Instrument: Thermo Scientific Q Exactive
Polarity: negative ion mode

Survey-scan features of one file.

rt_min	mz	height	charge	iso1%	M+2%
5.07	126.905	5.0e5	-	-	-
5.11	112.986	1.2e6	-	-	-
5.11	126.905	5.9e5	-	-	-
5.14	116.929	4.6e5	-	-	-
5.14	141.071	3.4e5	-	-	-
5.15	245.097	2.6e6	-	-	-
5.15	118.041	1.6e6	-	-	-
5.16	185.076	8.8e6	-	-	-
5.16	248.072	6.2e6	-	-	-
5.16	92.034	2.5e6	-	-	-
5.16	74.024	1.5e6	-	-	-
5.16	167.066	1.1e6	-	-	-
5.16	149.055	7.8e5	-	-	-
5.16	378.149	7.3e5	-	-	-
5.17	221.053	5.0e6	-	-	-
5.17	379.145	3.1e6	-	-	-
5.17	132.868	2.3e6	-	-	-
5.17	223.050	1.6e6	-	-	-
5.17	136.052	3.8e5	-	-	-
5.17	140.963	3.6e5	-	-	-
5.18	123.048	1.0e6	-	-	-
5.18	136.863	5.8e5	-	-	-
5.18	184.073	3.7e5	-	-	-
5.19	105.038	9.4e5	-	-	-
5.19	117.019	8.9e5	-	-	-
5.20	123.902	3.7e6	-	-	-
5.21	85.999	1.3e6	-	-	-
5.21	127.897	5.7e5	-	-	-
5.22	83.025	4.5e6	-	-	-
5.26	105.989	1.7e6	-	-	-
5.26	140.963	3.8e5	-	-	-
5.29	125.900	2.6e6	-	-	-
5.30	141.071	3.8e5	-	-	-
5.35	141.071	3.7e5	-	-	-
5.37	125.900	2.3e6	-	-	-
5.37	142.020	1.4e6	-	-	-
5.42	155.874	4.2e5	-	-	-
5.43	201.025	1.1e6	1	13	16
5.43	223.020	5.7e5	-	-	-
5.44	125.900	2.3e6	-	-	-
